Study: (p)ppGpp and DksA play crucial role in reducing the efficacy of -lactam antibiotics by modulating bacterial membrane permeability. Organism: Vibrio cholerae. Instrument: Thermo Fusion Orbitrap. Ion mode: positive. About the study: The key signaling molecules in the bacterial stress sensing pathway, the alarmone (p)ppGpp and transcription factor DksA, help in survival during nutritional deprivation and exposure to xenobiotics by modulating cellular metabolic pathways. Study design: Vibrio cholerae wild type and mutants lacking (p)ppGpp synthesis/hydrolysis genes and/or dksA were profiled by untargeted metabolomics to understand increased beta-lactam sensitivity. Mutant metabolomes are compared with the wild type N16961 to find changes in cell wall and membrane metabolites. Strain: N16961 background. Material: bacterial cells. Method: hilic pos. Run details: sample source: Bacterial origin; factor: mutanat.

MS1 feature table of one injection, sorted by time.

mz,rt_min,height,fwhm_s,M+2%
488.5507,5.17,7.3e3,37,-
122.0965,5.17,7.2e3,9,-
170.0964,5.17,6.4e3,52,-
139.1482,5.17,5.9e3,75,-
482.5586,5.17,5.2e3,14,-
167.1179,5.20,6.9e4,7,-
300.1918,5.20,3.9e4,18,-
260.7609,5.20,2.6e4,46,-
246.7840,5.20,1.9e4,45,-
334.6935,5.20,1.8e4,48,-
144.1020,5.20,1.5e4,16,-
100.1122,5.20,1.2e4,12,-
116.8910,5.20,8.8e3,55,-
169.1336,5.20,8.5e3,103,-
156.9840,5.20,8.4e3,41,-
134.1176,5.20,8.1e3,14,-
694.3741,5.20,6.4e3,11,-
300.1377,5.20,4.9e3,12,-
320.7167,5.23,3.0e4,43,-
219.1340,5.23,2.8e4,9,-
262.7580,5.23,2.6e4,46,-
115.0867,5.23,2.4e4,12,-
384.1532,5.23,2.4e4,9,-
470.5792,5.23,2.2e4,32,-
318.7196,5.23,2.2e4,41,-
394.6493,5.23,2.0e4,30,-
417.2345,5.23,1.9e4,12,-
412.7967,5.23,1.9e4,7,-
361.2082,5.23,1.4e4,7,-
240.1707,5.23,1.4e4,18,-
394.2816,5.23,1.4e4,9,-
486.5531,5.23,1.2e4,32,-
524.2733,5.23,1.1e4,7,-
544.5116,5.23,1.1e4,29,-
456.6025,5.23,9.9e3,30,-
422.1091,5.23,8.3e3,7,-
265.1961,5.23,8.2e3,11,-
374.2287,5.23,7.6e3,32,-
572.3291,5.23,6.9e3,16,-
109.0761,5.23,6.4e3,158,-
